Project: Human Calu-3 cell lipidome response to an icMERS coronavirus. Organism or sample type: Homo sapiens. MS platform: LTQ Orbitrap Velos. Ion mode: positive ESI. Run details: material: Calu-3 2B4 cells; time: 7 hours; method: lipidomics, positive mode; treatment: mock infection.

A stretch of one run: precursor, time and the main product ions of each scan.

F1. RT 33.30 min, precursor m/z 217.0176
Ion m/z,Relative
157.0294,1000
199.0293,775
155.0607,625
173.0167,575
176.0073,463
175.1972,186
161.0855,117
157.9627,108
128.9480,103
114.9386,83
147.1357,74
143.0210,60
158.9245,55
125.0466,41
111.1187,39

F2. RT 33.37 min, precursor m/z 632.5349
Ion m/z,Relative
519.4570,1000
520.4603,812
518.4540,228
477.4785,215
476.4482,208
478.4930,93
521.5148,61
364.3103,49
475.4682,49
502.4657,40
559.5313,38
614.5149,37
616.5507,37
615.4390,35
363.3362,33

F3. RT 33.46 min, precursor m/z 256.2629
Ion m/z,Relative
239.2848,1000
238.2109,511
196.1266,214
197.2311,145
186.2389,108
200.2058,95
210.1087,82
209.1815,79
214.1825,77
228.2324,66
151.1734,57
233.1739,46
218.9787,46
199.1239,42
220.1206,42
168.0799,41
164.1361,38
137.1624,38
84.0503,38
130.1125,38
197.9565,37
116.0900,34
169.1152,33
215.0273,32
180.1075,31

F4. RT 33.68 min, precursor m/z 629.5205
Ion m/z,Relative
629.5208,1000
517.3975,418
431.3370,250
475.3992,101
543.4621,98
452.9749,55
487.3985,33
461.3346,27
614.4982,26
363.2743,25
557.4757,20
556.4657,20
350.8700,14
500.4043,13
555.4607,13

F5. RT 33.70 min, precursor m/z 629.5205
Ion m/z,Relative
518.4500,1000
517.4479,930
431.3394,213
476.4486,175
475.4282,163
543.4645,152
487.4271,66
363.2847,50
461.3495,43
364.3045,41
611.7011,35
615.6123,32

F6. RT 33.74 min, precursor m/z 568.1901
Ion m/z,Relative
519.1110,1000
371.0458,403
550.4552,100
551.4987,64
507.5225,57
549.5025,36
559.9423,31
503.0396,31

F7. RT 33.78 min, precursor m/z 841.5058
Ion m/z,Relative
581.5149,1000
823.6202,113
656.6638,104
705.4665,41
755.9645,38

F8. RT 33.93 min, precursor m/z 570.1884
Ion m/z,Relative
521.1643,1000
553.5766,272
373.1649,224
552.5168,163
551.6251,137
371.1250,114
509.4967,78
561.6826,76
372.1594,63
507.6949,43
510.5248,40
512.1926,39
541.4726,39
447.7031,38
484.5607,31

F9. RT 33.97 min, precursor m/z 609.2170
Ion m/z,Relative
591.5364,1000
592.4717,652
590.8148,548
549.5262,388
551.1924,341
573.3861,268
355.1034,267
537.4136,173
184.0554,115
337.2199,111
415.5119,111
553.4104,106
560.3077,106
567.4824,103
481.5064,92
598.1983,92
599.9210,86
525.2164,83
397.1955,83
489.8766,79
552.4084,78
548.5145,77
547.3296,76
533.2974,73
468.3598,69
483.2227,61
427.5261,61
316.7071,59
471.5739,57
582.4374,57
519.4657,56
527.7362,55
441.5112,52
227.2251,52
506.4963,49
545.4533,48

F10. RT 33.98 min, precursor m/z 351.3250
Ion m/z,Relative
183.1378,1000
137.1325,947
109.1011,898
123.1167,813
351.3238,773
333.3151,619
95.0853,569
151.1481,456
97.1010,408
113.0597,380
179.1796,373
141.0912,361
111.1167,340
165.1275,294
179.1429,290
193.1585,256
165.1636,254
207.1743,254
249.2208,244
315.3042,205
137.0961,194
197.1534,192
123.0805,191
263.2361,176
221.1898,171
151.1118,156
135.1170,154
225.1852,145
163.1485,140
305.3211,138
155.1068,133
235.2062,126
267.2318,125
189.1644,125
231.2118,118
316.3076,118

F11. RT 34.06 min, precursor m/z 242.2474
Ion m/z,Relative
225.1583,1000
224.1584,698
182.0295,270
184.1221,265
183.1905,255
200.1195,209
201.1518,205
196.2188,146
207.1044,141
151.0987,105
214.1203,101
186.9825,100
88.1217,96
169.1997,87
195.1038,76
197.1649,75
138.0426,69
179.1106,68
102.1377,61
226.0378,59
145.0227,49
91.0984,49
165.1474,47
142.0928,46
89.1077,42
199.1376,39
155.1618,36
218.9184,35
170.8487,35
139.1109,33
163.1366,32
232.9434,32
206.2249,31

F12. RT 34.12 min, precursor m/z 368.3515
Ion m/z,Relative
298.3103,1000
282.3158,381
310.3104,300
340.3576,179
350.3410,104
270.3156,38
106.0860,38
128.9534,32

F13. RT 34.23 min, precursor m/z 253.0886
Ion m/z,Relative
235.2021,1000
211.1103,661
195.0185,547
193.1169,369
59.0791,236
196.1568,164
236.2245,153
217.1341,130
207.1422,114
151.1709,112
197.0739,88
177.0929,81
165.2064,71
138.1372,61
123.0881,53
175.0685,48
137.1265,47
141.0677,45
129.1005,39
169.0141,33
189.1604,30

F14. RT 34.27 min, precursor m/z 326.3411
Ion m/z,Relative
308.3526,1000
251.0231,567
309.2368,417
267.1742,337
290.3540,335
266.1395,268
268.2780,148
318.2556,125
281.2294,106
269.1708,105
256.2290,95
248.2689,66
233.2144,56
234.2907,56
282.2335,55
196.1802,53
245.2824,51
175.0106,50
81.1133,49
215.2492,48
291.2964,48
242.1203,48
88.0663,47
122.9387,46
195.2324,45
212.2701,44
98.1172,44
283.3146,43
149.1853,41
109.1301,39
299.2280,39
271.3375,38
145.0094,38
112.0165,37
93.0230,36
178.2302,36

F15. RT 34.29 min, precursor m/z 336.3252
Ion m/z,Relative
336.3296,1000
319.2810,624
301.2637,216
318.2641,194
294.2318,60
163.1591,50
210.2126,46
254.2435,42
212.1565,40
252.2953,38
276.2255,37
235.1444,35
275.1891,28
98.0482,28
138.9283,28
140.0425,22
153.0881,21
259.0620,21
234.2345,20
224.1332,19

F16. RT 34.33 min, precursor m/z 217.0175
Ion m/z,Relative
157.0493,1000
155.1168,562
173.0570,462
199.1428,434
176.0596,251
175.1483,140
115.0613,83
158.0465,79
174.0208,64
161.1227,50
200.0820,36
129.0702,33
121.0939,32

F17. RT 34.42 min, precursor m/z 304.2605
Ion m/z,Relative
287.3106,1000
286.3282,604
258.1790,332
207.1617,311
245.0268,301
128.9151,278
231.2493,254
178.0992,250
263.0453,229
221.9588,228
268.0220,221
246.9538,217
221.1118,167
208.0199,156
151.0154,149
260.1815,148
232.1432,137
248.0036,134
269.0764,128
289.2517,123
135.0000,114
98.0854,114
193.2260,108
201.9844,107
164.8715,102
121.0217,101
96.0437,94
168.2163,88
261.9739,86
191.1343,79
112.9662,78
213.2699,76
203.9290,63
122.1011,58
176.1249,57
152.1825,56

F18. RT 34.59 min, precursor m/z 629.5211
Ion m/z,Relative
629.5226,1000
517.3977,364
431.3372,195
475.3994,79
543.4620,76
461.3349,27
487.3992,27
614.4998,17
363.2745,17

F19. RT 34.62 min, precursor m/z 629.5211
Ion m/z,Relative
517.4324,1000
431.3848,225
543.4704,164
487.4432,75
475.4382,68
461.3656,53
364.2822,39

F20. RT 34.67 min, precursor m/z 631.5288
Ion m/z,Relative
631.5285,1000
519.4034,135
518.4007,111
432.3391,36
454.9751,33
545.4673,28
433.3428,27
476.4025,26
544.4661,16
517.3956,16
431.3381,14
477.4024,13
475.3988,9
462.3384,8
364.2819,7
544.8804,6
616.5065,6
489.3965,6

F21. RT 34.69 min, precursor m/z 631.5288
Ion m/z,Relative
519.4999,1000
518.5166,711
432.4123,172
545.5861,168
433.4072,151
476.4929,126
544.5682,111
517.5120,83
613.5672,79
477.5342,75
431.5233,55
364.3811,49
520.5471,49
475.4889,49
489.4811,49
463.5047,48
488.4567,36
616.6435,30
462.5400,30

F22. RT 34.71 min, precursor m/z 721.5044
Ion m/z,Relative
184.0734,1000
185.0771,100
631.2805,74
703.9071,71
209.9287,69
539.4575,69
437.3044,59
612.4640,58
206.9882,57
359.2880,57
553.2421,55
216.1366,55

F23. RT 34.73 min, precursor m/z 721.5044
Ion m/z,Relative
703.4459,1000
661.2623,423
704.7745,388
183.9724,367
663.7444,252
677.8771,224
623.6202,195
636.3972,191
606.6162,184
685.6354,165
637.2380,137
437.2344,117
619.8668,111
675.8323,110
639.4023,110
597.4699,96
662.3157,94
643.6357,93
185.0447,92
467.1075,91
659.2399,89
503.5486,89
601.8883,87
483.4598,86
406.1636,73
605.6096,71
603.9127,69
625.8915,69
565.4597,68
460.2335,66
426.8583,65
532.4479,64
690.2274,62
640.5164,62
380.4622,62
649.3427,62

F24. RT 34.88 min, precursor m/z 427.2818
Ion m/z,Relative
269.2186,1000
409.2965,888
315.2389,415
287.1556,337
410.3506,232
367.2313,200
129.0218,200
185.1394,181
211.1487,175
301.2511,132
391.3994,116
111.0483,105
283.0245,93
343.3768,88
350.8896,87
345.0354,86
369.2446,78
137.0025,78
183.1240,77
395.4619,76
195.1422,76
385.4026,74
342.7447,72
322.7923,66
141.1265,65
295.1832,64
147.0537,64
365.7226,62
386.3862,61
329.3523,59
217.0962,59
268.1808,59
382.4204,58
371.2343,57
328.7489,52
399.3068,48

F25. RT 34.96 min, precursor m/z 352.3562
Ion m/z,Relative
88.0208,1000
334.2918,830
247.2170,546
254.2024,400
212.0983,361
198.1280,358
296.1998,352
240.1714,327
282.2812,318
226.2222,301
184.0718,242
268.1522,235
265.2859,195
335.3484,194
170.0004,181
156.0711,140
310.3046,125
163.1891,114
316.3083,108
121.0517,83
292.3474,78
149.0460,76
324.2490,72
108.9807,72
270.2810,69
306.2070,61
250.2857,59
199.0199,59
150.9446,57
208.1645,56
191.1358,51
283.2475,45
137.0472,45
97.0658,43
253.2171,42
165.1276,40

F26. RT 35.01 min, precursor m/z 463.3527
Ion m/z,Relative
128.9534,1000
391.3499,525
445.4057,511
201.2491,455
338.9715,403
194.7884,399
417.1076,392
282.8544,383
262.9572,376

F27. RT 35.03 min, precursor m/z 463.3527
Ion m/z,Relative
445.5077,1000
446.4090,500
403.4145,222
444.8752,119
379.1790,105
419.2822,102
377.8244,98
405.4864,80
421.3163,74
404.7571,69
427.8108,63
407.3884,61
389.3330,52
417.5042,52
297.2658,51
406.3936,47
391.3816,43
193.0827,41
381.2201,40
428.4486,38
123.0334,38
435.4806,38
437.0026,35
351.2891,34
455.4578,34
165.1285,33
295.2747,33
210.2379,33
415.7426,31
420.2623,31

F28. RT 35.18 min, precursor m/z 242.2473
Ion m/z,Relative
224.1236,1000
225.1495,933
183.1300,205
206.2217,182
207.0584,180
184.1032,139
200.1444,130
102.1343,117
187.1958,100
169.0635,89
210.0748,85
135.9533,83
182.0832,78
215.0642,61
142.9870,56
199.1228,55
140.1201,38
84.1147,38
115.9875,32
211.1249,32
201.9086,30

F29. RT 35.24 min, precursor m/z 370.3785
Ion m/z,Relative
195.0361,1000
352.3572,320
116.9680,117
329.0069,87
310.9967,80
268.9500,63
353.0437,45
159.0153,34

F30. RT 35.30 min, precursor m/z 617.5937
Ion m/z,Relative
320.3017,1000
599.6413,137
505.4835,121
600.5626,101
559.5533,57
557.0522,40
557.6620,32

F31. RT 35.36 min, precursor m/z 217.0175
Ion m/z,Relative
156.9959,1000
199.0984,656
173.2263,584
175.9985,299
155.0476,276
161.2113,110
133.0783,79
157.9147,76
114.1153,51
175.0273,49
189.2273,45
159.1171,39
151.0569,33

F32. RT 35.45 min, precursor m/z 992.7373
Ion m/z,Relative
645.5252,1000
627.5264,595
277.1816,506
295.2092,433
535.4198,247
351.2589,241
663.6373,222
975.8567,222
333.2819,195
517.3961,195
515.4324,191
533.5038,166
369.2941,142
921.8942,134
553.4642,127
561.5848,107
507.4064,104
829.7379,91
609.5626,90
811.8199,89
939.8810,89
957.8676,88
293.2737,82
489.4680,80
974.7967,75
423.3080,65
259.2354,65
543.4534,64
425.4085,60
545.6371,58
241.1979,57
315.2582,57
699.5944,56
809.7339,51
389.3245,51
671.7613,49

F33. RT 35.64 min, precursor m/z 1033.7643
Ion m/z,Relative
997.8059,1000
749.3329,602
975.6300,510
948.6575,482
989.7457,409
389.0554,394
719.6761,393
871.6337,359
961.2377,337
899.1418,319
973.6267,311
870.4875,276
1016.8030,216
914.6965,206
933.7524,188
998.7639,171
837.6674,169
976.9778,166
511.2461,158
751.5245,153
829.8409,148
779.5399,146
956.0693,143
397.0779,125
894.6350,125
917.6022,124
995.5431,124
890.5844,123
947.7607,123
971.9002,123
1015.7928,122
814.9536,120
912.7755,118
893.9250,117
682.6681,115
928.1756,109

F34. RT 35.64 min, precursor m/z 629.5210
Ion m/z,Relative
629.5215,1000
518.4001,595
517.3976,360
432.3398,332
431.3368,307
475.3993,183
476.4020,156
544.4644,148
543.4614,74
454.9745,61
488.4030,47
363.2736,46
462.3369,44
615.5002,44
364.2782,39
461.3337,35
487.4002,35
557.4761,31
558.4832,27
453.9793,25
501.4124,22
140.1077,21
556.4661,21
352.8689,20
388.2862,18

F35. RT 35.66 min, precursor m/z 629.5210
Ion m/z,Relative
518.4965,1000
517.5081,299
432.3940,173
544.5910,164
431.4219,119
488.5275,90
519.4454,80
476.5007,79
475.5676,57
543.6135,39
462.4991,34
487.5222,34
612.5815,33

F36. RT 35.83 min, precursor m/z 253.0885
Ion m/z,Relative
235.2114,1000
211.1271,559
195.0304,503
192.9758,436
177.1954,120
196.1554,91
169.0358,89
178.2238,77
123.0685,64
179.0981,63
155.1130,47
174.9230,41
109.1314,41
197.1331,39
111.0381,37
225.2122,33
95.0950,33
133.1531,31

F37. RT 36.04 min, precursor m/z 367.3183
Ion m/z,Relative
349.2635,1000
331.4019,307
308.8823,208
191.1739,156
149.0817,120
311.3496,117
151.0121,81
109.0618,79
340.1717,78
307.2073,74
137.0667,67
254.1855,64
317.3856,64
95.0611,59
283.0782,59
123.0793,59
111.0539,57
282.1781,56
350.3390,53
310.2333,52
167.1269,51
335.2888,51
227.1869,50
193.1482,50
240.3039,48
163.2004,45
205.1453,44
125.1018,42
279.2056,40
323.1671,38
165.1503,38
179.1571,36
153.1158,36
135.1223,35
259.2229,34

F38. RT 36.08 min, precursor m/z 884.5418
Ion m/z,Relative
797.5821,1000
624.5735,393
825.4603,321
866.2018,241
600.4921,236
800.0554,232
826.5922,194
738.6179,193
876.1700,184
798.9575,184
866.9476,180
867.5559,176
782.6482,161
746.6826,147
602.2747,143
714.6788,140
744.8884,137
727.0694,128
699.2022,118
708.5480,116
834.7048,115
744.2529,111
341.1375,106
736.6656,97
617.2133,87
763.5566,86
783.7266,84
723.1194,84
810.7690,84
637.1019,83
853.5579,82
766.3810,82
331.0276,77
554.1134,74
838.5530,73
824.2433,72

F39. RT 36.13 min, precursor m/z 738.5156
Ion m/z,Relative
184.0732,1000
185.0768,266
186.0776,117
738.5181,115

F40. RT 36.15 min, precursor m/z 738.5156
Ion m/z,Relative
183.9934,1000
184.9815,290
185.9741,160
720.4297,81
482.7080,50
640.5456,40
680.7360,38
679.3078,38
721.6168,35
597.5318,30
